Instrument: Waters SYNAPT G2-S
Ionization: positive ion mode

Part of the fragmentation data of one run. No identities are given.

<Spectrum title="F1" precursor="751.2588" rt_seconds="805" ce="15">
<data>
<pt m_z="65.8967" relInt="190"/>
<pt m_z="86.0897" relInt="306"/>
<pt m_z="314.1763" relInt="148"/>
<pt m_z="330.1518" relInt="137"/>
<pt m_z="369.0925" relInt="355"/>
<pt m_z="402.7614" relInt="155"/>
<pt m_z="493.3625" relInt="134"/>
<pt m_z="494.2512" relInt="186"/>
<pt m_z="512.9600" relInt="327"/>
<pt m_z="528.6876" relInt="447"/>
<pt m_z="533.7788" relInt="165"/>
<pt m_z="564.0477" relInt="179"/>
<pt m_z="580.6881" relInt="394"/>
<pt m_z="612.0972" relInt="999"/>
<pt m_z="631.7689" relInt="257"/>
<pt m_z="646.7841" relInt="137"/>
<pt m_z="665.3160" relInt="162"/>
<pt m_z="693.8995" relInt="190"/>
<pt m_z="716.8065" relInt="190"/>
<pt m_z="735.5870" relInt="134"/>
<pt m_z="744.9919" relInt="229"/>
<pt m_z="751.2650" relInt="304"/>
</data>
</Spectrum>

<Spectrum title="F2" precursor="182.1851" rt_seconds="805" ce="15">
<data>
<pt m_z="55.0466" relInt="157"/>
<pt m_z="136.0654" relInt="242"/>
<pt m_z="166.9822" relInt="209"/>
<pt m_z="182.1859" relInt="999"/>
</data>
</Spectrum>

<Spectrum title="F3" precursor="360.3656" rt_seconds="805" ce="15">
<data>
<pt m_z="91.0476" relInt="491"/>
<pt m_z="92.0528" relInt="36"/>
<pt m_z="108.0706" relInt="28"/>
<pt m_z="175.1030" relInt="27"/>
<pt m_z="219.0610" relInt="31"/>
<pt m_z="234.1448" relInt="37"/>
<pt m_z="268.2263" relInt="43"/>
<pt m_z="268.2989" relInt="634"/>
<pt m_z="269.3009" relInt="66"/>
<pt m_z="306.2096" relInt="22"/>
<pt m_z="312.8110" relInt="37"/>
<pt m_z="314.9669" relInt="61"/>
<pt m_z="336.2841" relInt="49"/>
<pt m_z="345.1991" relInt="42"/>
<pt m_z="360.3664" relInt="999"/>
</data>
</Spectrum>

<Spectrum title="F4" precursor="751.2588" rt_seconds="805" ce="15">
<data>
<pt m_z="135.1066" relInt="141"/>
<pt m_z="159.0875" relInt="146"/>
<pt m_z="176.1400" relInt="132"/>
<pt m_z="183.1444" relInt="137"/>
<pt m_z="205.1521" relInt="141"/>
<pt m_z="222.0857" relInt="287"/>
<pt m_z="227.1972" relInt="219"/>
<pt m_z="289.1562" relInt="141"/>
<pt m_z="390.3303" relInt="173"/>
<pt m_z="430.7114" relInt="141"/>
<pt m_z="493.2184" relInt="141"/>
<pt m_z="503.1612" relInt="192"/>
<pt m_z="503.9536" relInt="132"/>
<pt m_z="505.8956" relInt="201"/>
<pt m_z="549.1967" relInt="128"/>
<pt m_z="583.0174" relInt="132"/>
<pt m_z="655.5977" relInt="237"/>
<pt m_z="716.6818" relInt="999"/>
<pt m_z="734.5291" relInt="150"/>
<pt m_z="737.4417" relInt="137"/>
<pt m_z="743.2702" relInt="169"/>
<pt m_z="751.2685" relInt="519"/>
</data>
</Spectrum>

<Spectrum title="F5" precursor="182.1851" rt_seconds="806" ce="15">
<data>
<pt m_z="55.9227" relInt="39"/>
<pt m_z="83.0797" relInt="114"/>
<pt m_z="96.0941" relInt="71"/>
<pt m_z="102.9731" relInt="77"/>
<pt m_z="137.1024" relInt="57"/>
<pt m_z="144.0019" relInt="89"/>
<pt m_z="154.1162" relInt="75"/>
<pt m_z="182.1844" relInt="999"/>
</data>
</Spectrum>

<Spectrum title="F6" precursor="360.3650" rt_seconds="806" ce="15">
<data>
<pt m_z="58.0572" relInt="22"/>
<pt m_z="91.0464" relInt="223"/>
<pt m_z="91.1199" relInt="16"/>
<pt m_z="150.0743" relInt="19"/>
<pt m_z="169.0719" relInt="35"/>
<pt m_z="169.0791" relInt="16"/>
<pt m_z="193.0090" relInt="23"/>
<pt m_z="193.8546" relInt="85"/>
<pt m_z="197.0247" relInt="37"/>
<pt m_z="200.9027" relInt="41"/>
<pt m_z="203.1125" relInt="38"/>
<pt m_z="222.9121" relInt="19"/>
<pt m_z="226.9843" relInt="25"/>
<pt m_z="254.2515" relInt="26"/>
<pt m_z="268.2985" relInt="375"/>
<pt m_z="269.2989" relInt="24"/>
<pt m_z="275.2340" relInt="38"/>
<pt m_z="281.1693" relInt="22"/>
<pt m_z="301.1926" relInt="64"/>
<pt m_z="332.7083" relInt="160"/>
<pt m_z="351.0430" relInt="24"/>
<pt m_z="360.3657" relInt="999"/>
</data>
</Spectrum>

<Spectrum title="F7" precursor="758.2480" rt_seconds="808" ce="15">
<data>
<pt m_z="147.0587" relInt="168"/>
<pt m_z="207.0265" relInt="74"/>
<pt m_z="221.0810" relInt="88"/>
<pt m_z="265.0183" relInt="92"/>
<pt m_z="266.9987" relInt="108"/>
<pt m_z="281.0508" relInt="999"/>
<pt m_z="282.0533" relInt="225"/>
<pt m_z="283.0476" relInt="135"/>
<pt m_z="284.0546" relInt="79"/>
<pt m_z="324.9893" relInt="80"/>
<pt m_z="341.0180" relInt="164"/>
<pt m_z="343.0178" relInt="113"/>
<pt m_z="355.0684" relInt="81"/>
<pt m_z="415.0391" relInt="80"/>
<pt m_z="415.0475" relInt="72"/>
<pt m_z="416.0409" relInt="80"/>
<pt m_z="429.1012" relInt="72"/>
<pt m_z="503.1193" relInt="116"/>
<pt m_z="504.1278" relInt="65"/>
<pt m_z="509.2408" relInt="69"/>
<pt m_z="758.2430" relInt="70"/>
<pt m_z="758.2549" relInt="156"/>
</data>
</Spectrum>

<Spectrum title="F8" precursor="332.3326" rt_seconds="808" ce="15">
<data>
<pt m_z="91.0472" relInt="149"/>
<pt m_z="92.0517" relInt="20"/>
<pt m_z="240.2666" relInt="428"/>
<pt m_z="241.2626" relInt="22"/>
<pt m_z="241.2724" relInt="39"/>
<pt m_z="242.2766" relInt="28"/>
<pt m_z="332.3327" relInt="999"/>
</data>
</Spectrum>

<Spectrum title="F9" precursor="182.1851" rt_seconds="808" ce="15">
<data>
<pt m_z="100.1064" relInt="524"/>
<pt m_z="102.0282" relInt="467"/>
<pt m_z="169.0534" relInt="400"/>
<pt m_z="182.1816" relInt="579"/>
<pt m_z="182.1869" relInt="999"/>
</data>
</Spectrum>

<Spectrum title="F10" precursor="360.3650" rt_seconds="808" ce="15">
<data>
<pt m_z="91.0462" relInt="79"/>
<pt m_z="91.0494" relInt="57"/>
<pt m_z="92.0511" relInt="14"/>
<pt m_z="109.9912" relInt="30"/>
<pt m_z="130.0593" relInt="26"/>
<pt m_z="148.0322" relInt="12"/>
<pt m_z="225.1917" relInt="30"/>
<pt m_z="244.8352" relInt="8"/>
<pt m_z="255.2484" relInt="16"/>
<pt m_z="261.8680" relInt="41"/>
<pt m_z="268.2981" relInt="177"/>
<pt m_z="269.2365" relInt="11"/>
<pt m_z="269.3036" relInt="8"/>
<pt m_z="269.8139" relInt="8"/>
<pt m_z="270.1377" relInt="10"/>
<pt m_z="282.8503" relInt="16"/>
<pt m_z="290.1458" relInt="18"/>
<pt m_z="293.1915" relInt="13"/>
<pt m_z="301.0819" relInt="36"/>
<pt m_z="304.2068" relInt="12"/>
<pt m_z="326.9704" relInt="19"/>
<pt m_z="360.3667" relInt="999"/>
</data>
</Spectrum>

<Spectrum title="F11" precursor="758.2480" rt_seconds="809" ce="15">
<data>
<pt m_z="74.0411" relInt="77"/>
<pt m_z="147.0560" relInt="71"/>
<pt m_z="147.0619" relInt="71"/>
<pt m_z="207.0301" relInt="175"/>
<pt m_z="221.0802" relInt="175"/>
<pt m_z="266.9974" relInt="167"/>
<pt m_z="267.0070" relInt="88"/>
<pt m_z="281.0510" relInt="999"/>
<pt m_z="282.0522" relInt="249"/>
<pt m_z="283.0484" relInt="153"/>
<pt m_z="326.9703" relInt="130"/>
<pt m_z="327.9682" relInt="78"/>
<pt m_z="341.0206" relInt="377"/>
<pt m_z="342.0163" relInt="197"/>
<pt m_z="343.0201" relInt="69"/>
<pt m_z="355.0728" relInt="142"/>
<pt m_z="415.0422" relInt="135"/>
<pt m_z="429.0976" relInt="63"/>
<pt m_z="430.0887" relInt="115"/>
<pt m_z="504.1245" relInt="89"/>
<pt m_z="724.4290" relInt="64"/>
<pt m_z="758.2531" relInt="321"/>
</data>
</Spectrum>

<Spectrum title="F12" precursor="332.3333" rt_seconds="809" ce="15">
<data>
<pt m_z="91.0475" relInt="257"/>
<pt m_z="115.0322" relInt="23"/>
<pt m_z="149.8789" relInt="28"/>
<pt m_z="203.8026" relInt="16"/>
<pt m_z="240.2664" relInt="503"/>
<pt m_z="241.2696" relInt="75"/>
<pt m_z="241.2743" relInt="46"/>
<pt m_z="243.8228" relInt="44"/>
<pt m_z="253.8785" relInt="16"/>
<pt m_z="301.2823" relInt="16"/>
<pt m_z="332.3332" relInt="999"/>
</data>
</Spectrum>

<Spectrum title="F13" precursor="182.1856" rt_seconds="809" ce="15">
<data>
<pt m_z="83.0793" relInt="693"/>
<pt m_z="100.1048" relInt="335"/>
<pt m_z="108.0759" relInt="127"/>
<pt m_z="129.0609" relInt="75"/>
<pt m_z="144.9640" relInt="292"/>
<pt m_z="182.1852" relInt="999"/>
</data>
</Spectrum>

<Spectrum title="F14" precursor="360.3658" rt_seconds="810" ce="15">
<data>
<pt m_z="91.0466" relInt="122"/>
<pt m_z="108.0707" relInt="36"/>
<pt m_z="121.0965" relInt="23"/>
<pt m_z="136.1026" relInt="31"/>
<pt m_z="184.9875" relInt="58"/>
<pt m_z="197.8838" relInt="24"/>
<pt m_z="200.0837" relInt="37"/>
<pt m_z="202.8869" relInt="26"/>
<pt m_z="221.9112" relInt="20"/>
<pt m_z="222.2644" relInt="24"/>
<pt m_z="240.9021" relInt="23"/>
<pt m_z="241.2002" relInt="30"/>
<pt m_z="268.2995" relInt="448"/>
<pt m_z="269.2994" relInt="91"/>
<pt m_z="280.0231" relInt="123"/>
<pt m_z="298.2174" relInt="19"/>
<pt m_z="298.2332" relInt="27"/>
<pt m_z="317.1362" relInt="65"/>
<pt m_z="327.9258" relInt="30"/>
<pt m_z="331.2633" relInt="19"/>
<pt m_z="331.3809" relInt="31"/>
<pt m_z="360.3660" relInt="999"/>
</data>
</Spectrum>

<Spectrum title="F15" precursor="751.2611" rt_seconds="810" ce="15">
<data>
<pt m_z="87.0380" relInt="211"/>
<pt m_z="291.3382" relInt="118"/>
<pt m_z="293.0103" relInt="113"/>
<pt m_z="338.8246" relInt="211"/>
<pt m_z="367.1079" relInt="149"/>
<pt m_z="367.1177" relInt="201"/>
<pt m_z="411.8555" relInt="113"/>
<pt m_z="439.2771" relInt="118"/>
<pt m_z="455.2426" relInt="129"/>
<pt m_z="486.0502" relInt="201"/>
<pt m_z="500.2046" relInt="999"/>
<pt m_z="522.2695" relInt="180"/>
<pt m_z="563.6846" relInt="397"/>
<pt m_z="572.4675" relInt="175"/>
<pt m_z="583.7245" relInt="139"/>
<pt m_z="588.2432" relInt="124"/>
<pt m_z="612.2924" relInt="190"/>
<pt m_z="614.7011" relInt="113"/>
<pt m_z="693.2097" relInt="211"/>
<pt m_z="694.4129" relInt="366"/>
<pt m_z="739.0142" relInt="216"/>
<pt m_z="751.2561" relInt="591"/>
</data>
</Spectrum>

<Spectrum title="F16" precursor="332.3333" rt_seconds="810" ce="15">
<data>
<pt m_z="91.0470" relInt="179"/>
<pt m_z="92.0513" relInt="20"/>
<pt m_z="240.2664" relInt="566"/>
<pt m_z="241.2676" relInt="108"/>
<pt m_z="267.1002" relInt="93"/>
<pt m_z="328.2043" relInt="18"/>
<pt m_z="332.3325" relInt="999"/>
</data>
</Spectrum>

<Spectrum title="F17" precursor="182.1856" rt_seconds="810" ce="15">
<data>
<pt m_z="75.0779" relInt="117"/>
<pt m_z="100.1051" relInt="114"/>
<pt m_z="128.9094" relInt="207"/>
<pt m_z="140.0331" relInt="80"/>
<pt m_z="155.0780" relInt="72"/>
<pt m_z="182.1857" relInt="999"/>
</data>
</Spectrum>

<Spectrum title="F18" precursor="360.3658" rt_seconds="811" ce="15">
<data>
<pt m_z="91.0470" relInt="178"/>
<pt m_z="111.0842" relInt="39"/>
<pt m_z="135.0727" relInt="26"/>
<pt m_z="158.0966" relInt="24"/>
<pt m_z="202.8821" relInt="32"/>
<pt m_z="268.2992" relInt="731"/>
<pt m_z="268.9294" relInt="33"/>
<pt m_z="269.3013" relInt="131"/>
<pt m_z="270.3034" relInt="46"/>
<pt m_z="360.3662" relInt="999"/>
</data>
</Spectrum>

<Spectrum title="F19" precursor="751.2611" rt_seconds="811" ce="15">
<data>
<pt m_z="176.8680" relInt="651"/>
<pt m_z="278.1492" relInt="508"/>
<pt m_z="282.2771" relInt="259"/>
<pt m_z="283.1739" relInt="285"/>
<pt m_z="325.0629" relInt="928"/>
<pt m_z="349.2108" relInt="490"/>
<pt m_z="399.1469" relInt="562"/>
<pt m_z="424.7466" relInt="339"/>
<pt m_z="433.2050" relInt="330"/>
<pt m_z="434.8355" relInt="259"/>
<pt m_z="455.3098" relInt="598"/>
<pt m_z="495.4053" relInt="330"/>
<pt m_z="509.6618" relInt="375"/>
<pt m_z="529.2253" relInt="321"/>
<pt m_z="531.7785" relInt="392"/>
<pt m_z="558.3693" relInt="785"/>
<pt m_z="575.9042" relInt="500"/>
<pt m_z="576.9760" relInt="999"/>
<pt m_z="686.3566" relInt="268"/>
<pt m_z="687.5643" relInt="562"/>
<pt m_z="713.9310" relInt="812"/>
<pt m_z="751.2712" relInt="586"/>
</data>
</Spectrum>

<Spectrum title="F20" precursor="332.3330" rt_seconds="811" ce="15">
<data>
<pt m_z="91.0471" relInt="201"/>
<pt m_z="126.9813" relInt="67"/>
<pt m_z="132.0239" relInt="23"/>
<pt m_z="162.9140" relInt="156"/>
<pt m_z="202.1092" relInt="20"/>
<pt m_z="209.9976" relInt="31"/>
<pt m_z="240.2662" relInt="663"/>
<pt m_z="241.2714" relInt="205"/>
<pt m_z="309.6957" relInt="28"/>
<pt m_z="332.3326" relInt="999"/>
</data>
</Spectrum>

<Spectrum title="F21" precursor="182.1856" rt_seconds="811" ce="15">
<data>
<pt m_z="76.8863" relInt="999"/>
<pt m_z="76.9224" relInt="36"/>
<pt m_z="100.1066" relInt="105"/>
<pt m_z="108.0582" relInt="50"/>
<pt m_z="109.0665" relInt="41"/>
<pt m_z="182.1877" relInt="173"/>
</data>
</Spectrum>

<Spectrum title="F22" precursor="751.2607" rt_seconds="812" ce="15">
<data>
<pt m_z="60.0749" relInt="293"/>
<pt m_z="99.0564" relInt="192"/>
<pt m_z="130.0602" relInt="399"/>
<pt m_z="155.0647" relInt="207"/>
<pt m_z="160.0775" relInt="172"/>
<pt m_z="203.7688" relInt="323"/>
<pt m_z="257.8943" relInt="999"/>
<pt m_z="260.8906" relInt="242"/>
<pt m_z="311.8241" relInt="298"/>
<pt m_z="328.0793" relInt="141"/>
<pt m_z="453.3633" relInt="242"/>
<pt m_z="481.2822" relInt="197"/>
<pt m_z="552.7161" relInt="197"/>
<pt m_z="670.5878" relInt="217"/>
<pt m_z="680.5106" relInt="197"/>
<pt m_z="690.0153" relInt="156"/>
<pt m_z="693.4141" relInt="192"/>
<pt m_z="695.5941" relInt="177"/>
<pt m_z="735.3821" relInt="237"/>
<pt m_z="740.2924" relInt="288"/>
<pt m_z="743.9601" relInt="146"/>
<pt m_z="751.2603" relInt="574"/>
</data>
</Spectrum>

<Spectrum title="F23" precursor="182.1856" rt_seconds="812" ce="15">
<data>
<pt m_z="79.0459" relInt="337"/>
<pt m_z="83.0780" relInt="238"/>
<pt m_z="101.1120" relInt="427"/>
<pt m_z="109.0682" relInt="179"/>
<pt m_z="137.0998" relInt="764"/>
<pt m_z="137.1244" relInt="288"/>
<pt m_z="138.9151" relInt="258"/>
<pt m_z="165.0968" relInt="575"/>
<pt m_z="170.0792" relInt="466"/>
<pt m_z="182.1868" relInt="999"/>
</data>
</Spectrum>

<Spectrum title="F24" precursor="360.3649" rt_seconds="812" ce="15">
<data>
<pt m_z="69.0631" relInt="34"/>
<pt m_z="91.0449" relInt="34"/>
<pt m_z="136.0754" relInt="34"/>
<pt m_z="144.0776" relInt="14"/>
<pt m_z="160.1089" relInt="54"/>
<pt m_z="205.9082" relInt="14"/>
<pt m_z="268.2971" relInt="415"/>
<pt m_z="268.3046" relInt="154"/>
<pt m_z="269.2988" relInt="113"/>
<pt m_z="269.9258" relInt="59"/>
<pt m_z="302.0644" relInt="40"/>
<pt m_z="306.1005" relInt="25"/>
<pt m_z="313.0516" relInt="37"/>
<pt m_z="318.1871" relInt="15"/>
<pt m_z="356.9424" relInt="15"/>
<pt m_z="360.3672" relInt="999"/>
</data>
</Spectrum>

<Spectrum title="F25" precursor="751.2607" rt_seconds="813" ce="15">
<data>
<pt m_z="132.0730" relInt="999"/>
<pt m_z="196.8719" relInt="200"/>
<pt m_z="197.1359" relInt="317"/>
<pt m_z="329.8911" relInt="200"/>
<pt m_z="342.0484" relInt="269"/>
<pt m_z="384.1555" relInt="179"/>
<pt m_z="481.4354" relInt="482"/>
<pt m_z="547.2060" relInt="200"/>
<pt m_z="558.3024" relInt="234"/>
<pt m_z="561.9264" relInt="186"/>
<pt m_z="562.4155" relInt="179"/>
<pt m_z="569.4792" relInt="317"/>
<pt m_z="617.5997" relInt="413"/>
<pt m_z="622.3111" relInt="276"/>
<pt m_z="647.7017" relInt="331"/>
<pt m_z="656.2804" relInt="207"/>
<pt m_z="693.1870" relInt="193"/>
<pt m_z="694.1998" relInt="220"/>
<pt m_z="704.4905" relInt="310"/>
<pt m_z="733.3396" relInt="448"/>
<pt m_z="734.4091" relInt="193"/>
<pt m_z="751.2672" relInt="241"/>
</data>
</Spectrum>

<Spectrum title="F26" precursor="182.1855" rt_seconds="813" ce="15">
<data>
<pt m_z="79.0456" relInt="435"/>
<pt m_z="80.0415" relInt="165"/>
<pt m_z="137.0626" relInt="70"/>
<pt m_z="137.1014" relInt="170"/>
<pt m_z="140.1002" relInt="84"/>
<pt m_z="182.1867" relInt="999"/>
</data>
</Spectrum>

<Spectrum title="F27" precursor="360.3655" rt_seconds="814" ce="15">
<data>
<pt m_z="91.0476" relInt="307"/>
<pt m_z="92.0515" relInt="35"/>
<pt m_z="102.9584" relInt="21"/>
<pt m_z="106.0658" relInt="25"/>
<pt m_z="123.0574" relInt="22"/>
<pt m_z="149.0184" relInt="16"/>
<pt m_z="167.1908" relInt="19"/>
<pt m_z="205.9057" relInt="105"/>
<pt m_z="212.0421" relInt="44"/>
<pt m_z="256.1444" relInt="19"/>
<pt m_z="258.7184" relInt="86"/>
<pt m_z="268.2965" relInt="408"/>
<pt m_z="268.3046" relInt="186"/>
<pt m_z="269.3011" relInt="114"/>
<pt m_z="269.3152" relInt="78"/>
<pt m_z="269.7031" relInt="30"/>
<pt m_z="281.3487" relInt="99"/>
<pt m_z="286.6972" relInt="18"/>
<pt m_z="296.9200" relInt="26"/>
<pt m_z="327.9630" relInt="19"/>
<pt m_z="327.9720" relInt="34"/>
<pt m_z="360.3672" relInt="999"/>
</data>
</Spectrum>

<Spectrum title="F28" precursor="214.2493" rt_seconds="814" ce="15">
<data>
<pt m_z="116.0401" relInt="72"/>
<pt m_z="145.0696" relInt="166"/>
<pt m_z="155.0652" relInt="64"/>
<pt m_z="170.0894" relInt="72"/>
<pt m_z="214.2502" relInt="999"/>
</data>
</Spectrum>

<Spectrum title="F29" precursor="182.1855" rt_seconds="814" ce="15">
<data>
<pt m_z="83.0795" relInt="127"/>
<pt m_z="96.0619" relInt="123"/>
<pt m_z="98.0885" relInt="131"/>
<pt m_z="100.1076" relInt="467"/>
<pt m_z="107.0676" relInt="127"/>
<pt m_z="155.0580" relInt="292"/>
<pt m_z="166.1185" relInt="212"/>
<pt m_z="168.0750" relInt="373"/>
<pt m_z="182.1828" relInt="999"/>
</data>
</Spectrum>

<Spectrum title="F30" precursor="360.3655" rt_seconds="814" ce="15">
<data>
<pt m_z="89.9435" relInt="13"/>
<pt m_z="91.0469" relInt="238"/>
<pt m_z="136.1075" relInt="36"/>
<pt m_z="215.0919" relInt="14"/>
<pt m_z="267.8826" relInt="15"/>
<pt m_z="268.2985" relInt="424"/>
<pt m_z="269.3045" relInt="65"/>
<pt m_z="270.3099" relInt="15"/>
<pt m_z="274.1483" relInt="84"/>
<pt m_z="283.2548" relInt="18"/>
<pt m_z="287.0714" relInt="18"/>
<pt m_z="327.9674" relInt="29"/>
<pt m_z="331.1059" relInt="26"/>
<pt m_z="345.3291" relInt="19"/>
<pt m_z="360.3667" relInt="999"/>
</data>
</Spectrum>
